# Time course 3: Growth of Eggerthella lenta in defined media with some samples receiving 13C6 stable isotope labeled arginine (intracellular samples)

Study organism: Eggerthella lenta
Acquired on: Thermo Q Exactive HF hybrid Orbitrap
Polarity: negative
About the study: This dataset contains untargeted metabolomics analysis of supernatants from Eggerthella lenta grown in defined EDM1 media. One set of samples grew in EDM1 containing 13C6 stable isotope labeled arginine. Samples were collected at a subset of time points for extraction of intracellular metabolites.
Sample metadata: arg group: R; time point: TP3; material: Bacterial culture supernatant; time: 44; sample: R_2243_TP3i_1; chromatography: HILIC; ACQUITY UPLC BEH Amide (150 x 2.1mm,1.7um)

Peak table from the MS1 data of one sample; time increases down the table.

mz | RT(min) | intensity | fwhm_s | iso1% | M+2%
125.873 | 4.07 | 1.5e4 | 29 | - | -
226.979 | 4.07 | 1.3e4 | 24 | - | -
299.919 | 4.08 | 9.9e4 | 24 | 12 | -
199.805 | 4.08 | 4.1e4 | 43 | - | -
333.839 | 4.08 | 1.5e4 | 35 | - | -
197.963 | 4.09 | 4.9e4 | 28 | - | -
135.011 | 4.11 | 7.2e4 | 7 | - | -
225.964 | 4.11 | 1.5e4 | 9 | - | -
202.998 | 4.12 | 1.6e4 | 26 | - | -
89.041 | 4.13 | 1.5e4 | 9 | - | -
61.986 | 4.14 | 2.2e4 | 6 | - | -
165.019 | 4.14 | 2.0e4 | 40 | - | -
305.216 | 4.14 | 1.6e4 | 11 | - | -
130.051 | 4.18 | 9.0e4 | 33 | - | -
100.961 | 4.18 | 2.6e4 | 23 | - | -
397.178 | 4.18 | 2.2e4 | 19 | - | -
291.200 | 4.18 | 1.9e4 | 18 | - | -
414.168 | 4.18 | 1.4e4 | 21 | - | -
118.051 | 4.20 | 1.2e5 | 4 | - | -
392.187 | 4.20 | 7.1e4 | 20 | 25 | -
301.769 | 4.20 | 5.9e4 | 8 | - | -
112.963 | 4.20 | 4.7e4 | 23 | - | -
299.772 | 4.20 | 4.0e4 | 7 | - | -
214.821 | 4.20 | 2.5e4 | 4 | - | -
239.761 | 4.20 | 1.9e4 | 7 | - | -
231.866 | 4.20 | 1.5e4 | 26 | - | -
243.837 | 4.20 | 1.4e4 | 8 | - | -
116.929 | 4.21 | 2.0e5 | 5 | - | -
102.056 | 4.21 | 1.8e5 | 5 | - | -
206.789 | 4.21 | 1.2e5 | 8 | - | -
222.765 | 4.21 | 8.6e4 | 7 | - | -
90.988 | 4.21 | 5.5e4 | 23 | - | -
208.058 | 4.21 | 3.5e4 | 5 | - | -
250.739 | 4.21 | 2.8e4 | 5 | - | -
279.756 | 4.21 | 2.0e4 | 6 | - | -
165.894 | 4.21 | 1.6e4 | 9 | - | -
187.857 | 4.21 | 1.6e4 | 5 | - | -
228.994 | 4.21 | 1.5e4 | 17 | - | -
80.917 | 4.22 | 1.4e5 | 8 | - | -
78.919 | 4.22 | 1.3e5 | 8 | - | -
204.792 | 4.22 | 8.1e4 | 8 | - | -
208.787 | 4.22 | 5.4e4 | 8 | - | -
277.758 | 4.22 | 4.3e4 | 6 | - | -
331.187 | 4.22 | 3.7e4 | 18 | - | -
303.767 | 4.22 | 2.8e4 | 7 | - | -
243.755 | 4.22 | 2.1e4 | 7 | - | -
277.184 | 4.22 | 2.1e4 | 17 | - | -
182.811 | 4.22 | 1.8e4 | 11 | - | -
252.737 | 4.22 | 1.5e4 | 6 | - | -
290.992 | 4.22 | 1.4e4 | 4 | - | -
178.815 | 4.23 | 2.0e5 | 10 | - | -
258.830 | 4.23 | 1.8e5 | 7 | - | -
260.828 | 4.23 | 1.8e5 | 8 | - | -
254.016 | 4.23 | 1.4e5 | 13 | - | -
330.194 | 4.23 | 1.3e5 | 20 | 11 | -
180.813 | 4.23 | 9.6e4 | 11 | - | -
224.763 | 4.23 | 6.7e4 | 6 | - | -
305.013 | 4.23 | 5.4e4 | 13 | - | -
91.019 | 4.23 | 5.2e4 | 14 | - | -
220.767 | 4.23 | 4.0e4 | 7 | - | -
68.014 | 4.23 | 3.9e4 | 133 | - | -
112.990 | 4.23 | 3.9e4 | 15 | - | -
241.758 | 4.23 | 3.4e4 | 7 | - | -
226.997 | 4.23 | 3.0e4 | 12 | - | -
275.760 | 4.23 | 2.1e4 | 6 | - | -
229.815 | 4.23 | 1.9e4 | 8 | - | -
226.761 | 4.23 | 1.6e4 | 7 | - | -
185.818 | 4.23 | 1.6e4 | 7 | - | -
224.849 | 4.23 | 1.4e4 | 7 | - | -
226.847 | 4.23 | 1.4e4 | 7 | - | -
176.817 | 4.24 | 1.4e5 | 10 | - | -
135.011 | 4.24 | 7.8e4 | 8 | - | -
113.007 | 4.24 | 4.6e4 | 17 | - | -
241.840 | 4.24 | 1.7e4 | 8 | - | -
173.009 | 4.24 | 1.4e4 | 14 | - | -
187.815 | 4.27 | 2.2e4 | 11 | - | -
165.023 | 4.29 | 3.9e4 | 44 | - | -
212.021 | 4.29 | 1.8e4 | 14 | - | -
134.895 | 4.29 | 1.4e4 | 13 | - | -
135.011 | 4.31 | 6.8e4 | 6 | - | -
112.040 | 4.31 | 1.3e4 | 19 | - | -
61.997 | 4.32 | 4.6e4 | 17 | - | -
112.989 | 4.32 | 4.5e4 | 6 | - | -
113.008 | 4.32 | 3.9e4 | 7 | - | -
475.121 | 4.32 | 3.0e4 | 21 | - | -
212.133 | 4.32 | 2.2e4 | 22 | - | -
89.026 | 4.32 | 1.4e4 | 8 | - | -
267.874 | 4.33 | 2.7e4 | 49 | - | -
268.935 | 4.33 | 1.4e4 | 20 | - | -
187.812 | 4.34 | 1.7e4 | 5 | - | -
354.032 | 4.34 | 1.7e4 | 75 | - | -
447.135 | 4.36 | 4.7e4 | 6 | 29 | -
214.939 | 4.36 | 2.6e4 | 8 | - | -
112.964 | 4.38 | 3.7e4 | 11 | - | -
61.980 | 4.39 | 4.6e4 | 11 | - | -
140.986 | 4.42 | 4.6e4 | 5 | - | -
116.929 | 4.43 | 1.8e5 | 5 | - | -
893.586 | 4.43 | 1.7e4 | 8 | - | -
130.087 | 4.44 | 1.9e5 | 38 | - | -
103.004 | 4.44 | 1.6e5 | 31 | 4 | -
118.051 | 4.44 | 1.3e5 | 28 | - | -
240.902 | 4.44 | 1.0e5 | 50 | - | -
292.897 | 4.44 | 8.3e4 | 48 | - | -
90.988 | 4.44 | 5.4e4 | 5 | - | -
190.939 | 4.44 | 1.3e4 | 19 | - | -
265.877 | 4.46 | 7.8e4 | 72 | - | -
200.039 | 4.46 | 1.8e4 | 6 | - | -
241.968 | 4.46 | 1.5e4 | 16 | - | -
294.897 | 4.46 | 1.4e4 | 46 | - | -
60.475 | 4.47 | 1.4e4 | 59 | - | -
202.929 | 4.48 | 3.1e4 | 36 | - | -
187.889 | 4.48 | 1.8e4 | 45 | - | -
214.892 | 4.48 | 1.6e4 | 4 | - | -
118.041 | 4.48 | 1.4e4 | 6 | - | -
135.011 | 4.49 | 7.0e4 | 11 | - | -
140.986 | 4.50 | 5.8e4 | 10 | - | -
134.047 | 4.53 | 1.7e5 | 7 | 5 | -
214.823 | 4.54 | 2.9e4 | 15 | - | -
187.813 | 4.54 | 2.1e4 | 16 | - | -
219.919 | 4.54 | 1.7e4 | 13 | - | -
241.829 | 4.54 | 1.5e4 | 32 | - | -
188.895 | 4.55 | 2.9e4 | 57 | - | -
192.900 | 4.55 | 1.7e4 | 21 | - | -
112.980 | 4.55 | 1.5e4 | 4 | - | -
116.929 | 4.57 | 1.9e5 | 11 | - | -
113.007 | 4.57 | 3.6e4 | 25 | - | -
171.066 | 4.58 | 1.8e5 | 7 | 8 | -
182.919 | 4.58 | 2.7e4 | 42 | - | -
233.155 | 4.58 | 1.8e4 | 28 | - | -
356.172 | 4.58 | 1.8e4 | 7 | - | -
210.884 | 4.58 | 1.4e4 | 7 | - | -
168.990 | 4.58 | 1.4e4 | 47 | - | -
251.060 | 4.58 | 1.3e4 | 33 | - | -
315.175 | 4.59 | 1.6e5 | 16 | - | -
326.037 | 4.59 | 3.1e4 | 54 | - | -
127.077 | 4.59 | 2.0e4 | 6 | - | -
219.930 | 4.59 | 1.8e4 | 37 | - | -
111.020 | 4.60 | 1.2e5 | 7 | - | -
228.905 | 4.60 | 3.0e4 | 43 | - | -
223.912 | 4.60 | 1.5e4 | 37 | - | -
184.890 | 4.60 | 1.5e4 | 55 | - | -
378.171 | 4.60 | 1.4e4 | 13 | - | -
112.989 | 4.62 | 3.2e4 | 8 | - | -
190.889 | 4.62 | 2.6e4 | 31 | - | -
188.888 | 4.62 | 2.1e4 | 33 | - | -
298.078 | 4.63 | 4.6e4 | 5 | - | -
235.083 | 4.64 | 8.7e4 | 5 | - | -
135.011 | 4.64 | 5.8e4 | 6 | - | -
893.586 | 4.64 | 2.3e4 | 5 | - | -
316.179 | 4.65 | 3.0e4 | 16 | - | -
207.078 | 4.65 | 1.9e4 | 8 | - | -
140.986 | 4.67 | 5.5e4 | 5 | - | -
199.028 | 4.67 | 2.4e4 | 6 | - | -
195.906 | 4.68 | 1.2e5 | 54 | - | -
185.013 | 4.68 | 4.2e4 | 7 | - | -
213.917 | 4.68 | 2.6e4 | 41 | - | -
222.914 | 4.70 | 2.3e4 | 56 | - | -
163.914 | 4.70 | 1.6e4 | 36 | - | -
145.942 | 4.72 | 1.0e5 | 74 | - | -
186.898 | 4.72 | 9.2e4 | 63 | - | -
135.011 | 4.72 | 6.5e4 | 4 | - | -
161.885 | 4.72 | 2.4e4 | 47 | - | -
166.892 | 4.72 | 2.1e4 | 27 | - | -
217.878 | 4.72 | 2.0e4 | 53 | - | -
247.892 | 4.72 | 1.8e4 | 29 | - | -
244.897 | 4.72 | 1.6e4 | 28 | - | -
231.871 | 4.72 | 1.4e4 | 34 | - | -
183.898 | 4.73 | 2.6e4 | 24 | - | -
116.929 | 4.74 | 2.0e5 | 8 | - | -
213.884 | 4.74 | 6.2e4 | 69 | - | -
338.859 | 4.74 | 3.9e4 | 39 | - | -
191.929 | 4.74 | 3.9e4 | 74 | - | -
149.913 | 4.74 | 1.5e4 | 43 | - | -
245.895 | 4.75 | 1.2e5 | 52 | - | -
239.904 | 4.75 | 1.2e5 | 58 | - | -
122.894 | 4.75 | 7.7e4 | 63 | - | -
170.884 | 4.75 | 7.6e4 | 66 | - | -
215.881 | 4.75 | 7.0e4 | 68 | - | -
91.020 | 4.75 | 5.7e4 | 10 | - | -
207.931 | 4.75 | 3.5e4 | 108 | - | -
180.919 | 4.75 | 3.5e4 | 57 | - | -
214.938 | 4.75 | 3.4e4 | 10 | - | -
190.977 | 4.75 | 3.3e4 | 11 | - | -
146.972 | 4.75 | 2.6e4 | 15 | - | -
187.908 | 4.75 | 2.5e4 | 14 | - | -
212.131 | 4.75 | 2.4e4 | 37 | - | -
194.082 | 4.75 | 1.8e4 | 45 | - | -
108.936 | 4.75 | 1.7e4 | 59 | - | -
324.847 | 4.75 | 1.7e4 | 24 | - | -
104.928 | 4.75 | 1.6e4 | 30 | - | -
116.072 | 4.76 | 1.4e5 | 141 | - | -
103.920 | 4.76 | 4.2e4 | 57 | - | -
242.900 | 4.76 | 2.7e4 | 43 | - | -
209.919 | 4.76 | 2.6e4 | 44 | - | -
124.891 | 4.76 | 2.5e4 | 56 | - | -
91.000 | 4.76 | 2.3e4 | 17 | - | -
214.868 | 4.76 | 2.0e4 | 69 | - | -
263.920 | 4.76 | 1.9e4 | 52 | - | -
190.918 | 4.76 | 1.9e4 | 11 | - | -
212.063 | 4.76 | 1.4e4 | 33 | - | -
